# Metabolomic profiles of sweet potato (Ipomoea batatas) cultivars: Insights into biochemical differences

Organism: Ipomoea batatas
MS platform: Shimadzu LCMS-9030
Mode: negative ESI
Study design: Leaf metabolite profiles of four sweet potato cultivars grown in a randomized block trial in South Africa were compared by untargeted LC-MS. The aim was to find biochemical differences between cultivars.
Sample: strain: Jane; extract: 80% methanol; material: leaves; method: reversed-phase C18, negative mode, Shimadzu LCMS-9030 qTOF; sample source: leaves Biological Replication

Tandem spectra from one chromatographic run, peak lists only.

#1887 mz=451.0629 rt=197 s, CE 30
mass_to_charge <- c(191.0560, 173.0456)
int <- c(100, 10)

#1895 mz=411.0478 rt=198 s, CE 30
mass_to_charge <- c(191.0556, 375.0709, 201.0155, 179.0347, 161.0235, 135.0449)
int <- c(100, 87, 46, 38, 36, 26)

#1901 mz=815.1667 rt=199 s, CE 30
mass_to_charge <- c(417.0824, 651.1622)
int <- c(100, 5)

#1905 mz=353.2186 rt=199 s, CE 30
mass_to_charge <- c(191.0559, 135.0448, 173.0454, 179.0354, 127.0398, 161.0243, 191.1516, 111.0447, 191.1390, 109.0289, 134.0367, 171.0290)
int <- c(100, 13, 7, 4, 4, 3, 2, 2, 1, 1, 1, 1)

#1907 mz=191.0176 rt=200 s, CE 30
mass_to_charge <- c(109.0288)
int <- c(100)

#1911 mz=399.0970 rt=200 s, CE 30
mass_to_charge <- c(191.0566, 173.0466, 161.0233)
int <- c(100, 18, 9)

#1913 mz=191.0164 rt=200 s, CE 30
mass_to_charge <- c(127.0399)
int <- c(100)

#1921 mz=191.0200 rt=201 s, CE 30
mass_to_charge <- c(127.0379)
int <- c(100)

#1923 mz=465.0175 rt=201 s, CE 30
mass_to_charge <- c(191.0562, 192.9955)
int <- c(100, 68)

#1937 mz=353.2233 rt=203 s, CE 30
mass_to_charge <- c(191.0558, 135.0446, 173.0457, 179.0350, 127.0397, 191.1396, 191.1486, 111.0445, 161.0238, 134.0370, 109.0294)
int <- c(100, 11, 7, 4, 3, 3, 2, 2, 1, 1, 1)

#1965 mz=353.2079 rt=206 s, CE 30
mass_to_charge <- c(191.0558, 135.0447, 173.0449, 179.0348, 127.0396, 191.1395, 191.1481, 161.0239, 111.0440, 171.0290, 134.0366, 155.0342)
int <- c(100, 11, 7, 5, 4, 3, 2, 2, 1, 1, 1, 1)

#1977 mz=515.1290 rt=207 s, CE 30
mass_to_charge <- c(191.0572, 173.0462, 179.0333, 109.0278)
int <- c(100, 92, 46, 27)

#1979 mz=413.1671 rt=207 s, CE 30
mass_to_charge <- c(235.1198)
int <- c(100)

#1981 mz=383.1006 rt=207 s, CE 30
mass_to_charge <- c(191.0567)
int <- c(100)

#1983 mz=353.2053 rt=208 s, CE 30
mass_to_charge <- c(191.0560, 135.0450, 173.0454, 127.0389, 179.0348, 191.1360, 161.0246, 111.0448, 191.1518, 171.0303, 155.0356, 109.0295)
int <- c(100, 11, 8, 4, 3, 2, 2, 2, 2, 1, 1, 1)

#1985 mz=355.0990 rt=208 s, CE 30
mass_to_charge <- c(160.0159, 175.0392, 193.0619, 161.0221, 192.0585, 191.0540)
int <- c(100, 50, 45, 40, 40, 37)

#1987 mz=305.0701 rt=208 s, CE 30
mass_to_charge <- c(225.1126, 267.9361)
int <- c(100, 34)

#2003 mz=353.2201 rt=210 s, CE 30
mass_to_charge <- c(191.0559, 127.0391, 173.0447, 191.1404, 161.0237, 191.1509, 135.0448, 111.0445, 171.0291, 179.0344, 133.0289)
int <- c(100, 4, 2, 2, 2, 2, 2, 1, 1, 1, 1)

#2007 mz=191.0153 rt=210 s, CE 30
mass_to_charge <- c(127.0401)
int <- c(100)

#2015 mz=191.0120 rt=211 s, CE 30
mass_to_charge <- c(108.0206, 109.0294)
int <- c(100, 88)

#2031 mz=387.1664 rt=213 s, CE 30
mass_to_charge <- c(163.1123)
int <- c(100)

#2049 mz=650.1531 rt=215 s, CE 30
mass_to_charge <- c(274.0715, 246.0771, 292.0813)
int <- c(100, 94, 87)

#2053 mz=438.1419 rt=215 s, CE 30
mass_to_charge <- c(161.0244, 133.0297, 314.1120, 179.0345, 135.0451, 299.0881, 311.0905)
int <- c(100, 17, 10, 8, 7, 5, 5)

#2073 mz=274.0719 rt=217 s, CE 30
mass_to_charge <- c(159.0816)
int <- c(100)

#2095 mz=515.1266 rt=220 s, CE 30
mass_to_charge <- c(161.0243, 191.0553, 179.0348, 173.0460, 471.1515, 341.0681, 135.0457, 297.0789, 133.0294, 323.0616, 353.0889, 515.1219, 335.0763, 281.0465, 271.0953, 126.9054)
int <- c(100, 40, 34, 23, 16, 15, 12, 10, 9, 8, 8, 8, 7, 7, 5, 5)

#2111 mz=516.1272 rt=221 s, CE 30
mass_to_charge <- c(161.0234, 162.0271, 191.0566, 192.0583, 180.0389, 179.0349, 472.1596, 133.0270)
int <- c(100, 82, 82, 36, 30, 28, 23, 18)

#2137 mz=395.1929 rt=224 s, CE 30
mass_to_charge <- c(173.0460, 233.0647, 113.0263)
int <- c(100, 13, 5)

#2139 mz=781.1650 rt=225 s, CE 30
mass_to_charge <- c(233.0675, 575.1425, 395.0999, 359.0752, 173.0448, 179.0330, 515.1165, 371.0977, 531.1535, 335.0763, 271.0970, 135.0455, 191.0540, 297.0766, 371.1818)
int <- c(100, 90, 45, 33, 23, 18, 16, 15, 13, 13, 11, 11, 10, 7, 4)

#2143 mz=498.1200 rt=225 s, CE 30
mass_to_charge <- c(225.0226, 143.0449, 128.0339, 179.0453, 165.0538, 192.0449, 210.0862, 272.0854, 164.9980, 146.0430)
int <- c(100, 16, 10, 8, 6, 5, 5, 4, 4, 3)

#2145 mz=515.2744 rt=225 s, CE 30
mass_to_charge <- c(173.0453, 179.0348, 191.0560, 135.0447, 353.0881, 161.0240, 335.0778, 155.0344, 137.0241, 133.0292, 173.1370, 255.0670, 111.0441, 173.1168, 179.1154, 191.1336, 203.0355, 173.1260, 243.0666)
int <- c(100, 88, 54, 26, 23, 20, 14, 9, 5, 2, 2, 2, 2, 1, 1, 1, 1, 1, 1)

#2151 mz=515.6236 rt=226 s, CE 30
mass_to_charge <- c(173.0453, 179.0350, 191.0560, 180.0383, 174.0491, 135.0448, 354.0905, 192.0596, 161.0240, 353.0883, 136.0480, 336.0801, 155.0351, 335.0781, 162.0280, 137.0246, 173.1306, 156.0388, 133.0281, 173.1153, 111.0451, 191.1340)
int <- c(100, 88, 57, 36, 34, 22, 18, 17, 15, 14, 9, 9, 7, 7, 6, 4, 3, 2, 2, 2, 2, 1)

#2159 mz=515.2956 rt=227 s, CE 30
mass_to_charge <- c(179.0347, 191.0558, 173.0452, 135.0447, 353.0880, 161.0239, 335.0773, 155.0346, 137.0240, 179.1287, 173.1412, 191.1526, 133.0289, 111.0449, 134.0372, 135.0134)
int <- c(100, 85, 80, 31, 24, 14, 9, 9, 4, 2, 1, 1, 1, 1, 1, 1)

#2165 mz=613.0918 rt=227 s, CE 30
mass_to_charge <- c(353.0878, 515.1198, 191.0555, 173.0459, 179.0343, 335.0764, 135.0452, 516.1235, 241.0042, 353.6905, 505.3145)
int <- c(100, 34, 31, 13, 12, 8, 7, 6, 5, 2, 2)

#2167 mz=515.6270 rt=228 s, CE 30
mass_to_charge <- c(191.0559, 179.0347, 173.0452, 180.0382, 192.0595, 135.0447, 354.0916, 174.0490, 353.0885, 161.0237, 136.0482, 336.0812, 155.0359, 162.0274, 335.0773, 137.0233, 191.1421, 156.0385, 191.1283, 192.1382, 173.1209, 191.1602)
int <- c(100, 97, 72, 41, 36, 26, 24, 23, 18, 12, 11, 7, 6, 6, 6, 2, 2, 2, 2, 2, 1, 1)

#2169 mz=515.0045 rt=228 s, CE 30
mass_to_charge <- c(191.0560, 179.0347, 173.0452, 135.0447, 353.0880, 161.0242, 335.0775, 155.0345, 137.0241, 191.1528, 179.1286, 111.0445)
int <- c(100, 98, 62, 25, 24, 12, 7, 6, 3, 1, 1, 1)

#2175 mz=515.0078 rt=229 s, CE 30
mass_to_charge <- c(191.0560, 179.0348, 173.0453, 135.0448, 353.0882, 161.0240, 335.0777, 155.0347, 137.0244, 134.0371)
int <- c(100, 90, 49, 23, 23, 10, 6, 5, 2, 1)

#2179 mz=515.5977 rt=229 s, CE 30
mass_to_charge <- c(191.0558, 179.0347, 173.0455, 180.0379, 192.0594, 135.0447, 353.0884, 174.0482, 354.0912, 161.0242, 136.0481, 155.0353, 191.1415, 336.0812, 335.0773, 137.0243, 162.0271, 134.0369, 173.1297, 191.0240, 156.0384, 179.1156)
int <- c(100, 74, 46, 23, 23, 22, 15, 12, 11, 8, 5, 5, 5, 3, 3, 2, 2, 2, 1, 1, 1, 1)

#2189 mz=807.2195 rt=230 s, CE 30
mass_to_charge <- c(291.0909, 515.1191, 516.1253, 353.0878, 291.3293, 289.0703)
int <- c(100, 17, 4, 4, 2, 2)

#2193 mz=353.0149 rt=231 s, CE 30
mass_to_charge <- c(191.0559, 135.0448, 179.0347, 134.0371, 173.0450, 111.0455, 161.0246, 133.0284, 191.1399, 155.0325, 127.0867, 171.0274, 191.1473)
int <- c(100, 79, 35, 9, 8, 5, 3, 2, 2, 2, 2, 1, 1)

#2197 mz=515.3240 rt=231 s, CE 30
mass_to_charge <- c(191.0559, 179.0348, 173.0453, 135.0448, 353.0881, 161.0242, 155.0345, 335.0768, 191.1572, 137.0237, 134.0368, 173.1270, 179.1284, 191.1376)
int <- c(100, 77, 34, 24, 19, 8, 4, 3, 2, 2, 2, 1, 1, 1)

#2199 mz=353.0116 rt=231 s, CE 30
mass_to_charge <- c(191.0557, 135.0448, 179.0350, 173.0450, 134.0367, 161.0253, 127.0396, 111.0435, 191.1337)
int <- c(100, 81, 28, 8, 7, 6, 4, 3, 2)

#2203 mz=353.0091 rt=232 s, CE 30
mass_to_charge <- c(191.0562, 135.0448, 179.0345, 134.0372, 173.0452, 127.0393, 161.0245, 107.0504, 133.0292, 137.0231, 135.1220, 111.0439)
int <- c(100, 83, 37, 11, 10, 4, 3, 3, 2, 2, 2, 2)

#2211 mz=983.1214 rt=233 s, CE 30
mass_to_charge <- c(380.9932, 301.0363, 515.1218, 467.1584, 516.1274, 601.1198, 240.1353, 353.0919, 557.1296, 395.0989, 788.6977, 516.8818)
int <- c(100, 53, 41, 31, 9, 6, 6, 5, 4, 4, 2, 2)

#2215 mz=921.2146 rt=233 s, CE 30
mass_to_charge <- c(405.0870, 515.1210, 405.2067, 601.1185, 353.0887, 516.1271, 558.1298, 557.1372, 241.0029, 517.1215)
int <- c(100, 14, 6, 3, 3, 3, 2, 2, 1, 1)

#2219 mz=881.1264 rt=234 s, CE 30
mass_to_charge <- c(364.9981, 285.0408, 515.1204, 365.1255, 557.1264, 601.1161, 516.1203, 353.0881, 380.9906, 516.1331)
int <- c(100, 37, 19, 4, 3, 3, 3, 2, 2, 2)

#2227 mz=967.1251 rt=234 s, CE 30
mass_to_charge <- c(364.9981, 285.0409, 365.7317, 365.1306, 365.1018, 365.1189)
int <- c(100, 22, 2, 2, 1, 1)

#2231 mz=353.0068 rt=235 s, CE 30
mass_to_charge <- c(191.0558, 135.0451, 179.0351, 173.0458, 127.0404, 134.0363, 161.0241, 155.0348)
int <- c(100, 93, 27, 23, 11, 8, 5, 4)

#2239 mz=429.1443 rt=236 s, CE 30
mass_to_charge <- c(309.1010, 369.1222, 267.0929, 429.1426, 339.1113, 405.0868, 135.0467)
int <- c(100, 58, 51, 42, 33, 15, 12)

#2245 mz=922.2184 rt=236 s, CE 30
mass_to_charge <- c(405.0868, 406.0902, 405.2142, 405.1938, 406.2250, 241.0025, 515.1194, 406.1930)
int <- c(100, 71, 4, 3, 2, 2, 2, 1)

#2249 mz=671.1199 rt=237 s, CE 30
mass_to_charge <- c(273.0334, 509.0874, 191.0550, 335.0352, 291.0436, 515.1199, 173.0453, 179.0345, 353.0874, 247.0541, 317.0244, 260.0030, 671.1176, 405.0865, 216.0136, 364.9972, 135.0435, 192.0482)
int <- c(100, 74, 66, 53, 47, 37, 35, 34, 33, 32, 19, 17, 17, 16, 13, 12, 11, 5)

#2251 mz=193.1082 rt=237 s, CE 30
mass_to_charge <- c(133.0291, 132.0213, 134.0368, 161.0240, 105.0340, 133.1101, 108.0212, 115.0183, 133.0030, 106.0421, 104.0265)
int <- c(100, 14, 13, 11, 3, 2, 2, 2, 1, 1, 1)

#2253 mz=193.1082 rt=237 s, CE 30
mass_to_charge <- c(133.0291, 132.0212, 134.0368, 161.0239, 105.0341, 108.0214, 133.1097, 115.0186, 106.0419)
int <- c(100, 14, 12, 10, 3, 2, 2, 2, 1)

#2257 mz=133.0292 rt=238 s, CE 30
mass_to_charge <- c(104.0263, 133.0280)
int <- c(100, 75)

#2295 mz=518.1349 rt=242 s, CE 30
mass_to_charge <- c(161.0241, 162.0275, 180.0378, 179.0339, 474.1504, 173.0454, 135.0456, 191.0556, 174.0482, 181.0415, 192.0597, 133.0301, 354.0899, 356.1014, 194.0623, 143.0460, 161.1344, 429.8324)
int <- c(100, 64, 33, 31, 21, 20, 15, 14, 12, 12, 11, 11, 9, 9, 8, 8, 3, 3)

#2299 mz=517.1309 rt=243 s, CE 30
mass_to_charge <- c(161.0239, 179.0346, 191.0557, 173.0453, 135.0450, 473.1439, 180.0378, 133.0288, 193.0598, 192.0595, 174.0481, 175.0505, 355.0938, 181.0397, 161.0956, 354.0904, 136.0480, 353.0877, 431.1328, 155.0345, 134.0372, 137.0511)
int <- c(100, 26, 20, 19, 14, 13, 12, 10, 10, 10, 9, 7, 7, 6, 3, 3, 2, 2, 2, 2, 1, 1)

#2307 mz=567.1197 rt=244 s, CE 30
mass_to_charge <- c(405.0872, 487.1627, 161.0246, 241.0030, 179.0341, 323.0750, 405.2094, 135.0462, 402.8461)
int <- c(100, 19, 15, 14, 6, 4, 4, 2, 2)

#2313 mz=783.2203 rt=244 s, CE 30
mass_to_charge <- c(267.0912, 267.1864, 267.0507, 515.1227, 267.1737, 267.2008)
int <- c(100, 2, 2, 1, 1, 1)

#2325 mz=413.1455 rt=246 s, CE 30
mass_to_charge <- c(241.0033, 256.9960)
int <- c(100, 92)

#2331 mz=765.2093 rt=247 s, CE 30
mass_to_charge <- c(267.0921, 765.2100, 191.0558, 267.3076, 267.7308, 267.1762, 267.3255, 268.2603, 266.9263, 266.9653, 353.0854, 267.1572, 523.2230, 268.2806, 268.1124, 268.0689, 267.1943, 267.8782, 268.0874, 598.1635, 266.9455, 685.2534)
int <- c(100, 28, 7, 5, 4, 4, 4, 4, 4, 4, 4, 4, 3, 3, 3, 3, 3, 3, 3, 3, 3, 3)

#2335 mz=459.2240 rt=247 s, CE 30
mass_to_charge <- c(161.0232, 135.0456, 371.2121)
int <- c(100, 65, 28)

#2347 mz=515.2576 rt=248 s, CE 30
mass_to_charge <- c(191.0560, 179.0348, 173.0453, 353.0882, 135.0447, 161.0238, 155.0342, 191.1360, 335.0785, 137.0234, 191.1476, 179.1251, 134.0358, 173.1389, 179.1145, 203.0341, 191.1582)
int <- c(100, 93, 55, 30, 24, 7, 5, 3, 3, 2, 1, 1, 1, 1, 1, 1, 1)

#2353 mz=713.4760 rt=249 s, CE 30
mass_to_charge <- c(713.4749, 677.4946, 494.8817)
int <- c(100, 7, 1)

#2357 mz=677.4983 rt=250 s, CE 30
mass_to_charge <- c(677.4998, 515.1194, 353.0878, 179.0350, 451.3297, 173.0457, 335.0768, 135.0446, 516.1205, 225.1598, 203.0356, 161.0222, 633.2587, 191.0553)
int <- c(100, 25, 25, 10, 10, 9, 6, 5, 5, 4, 3, 3, 3, 2)
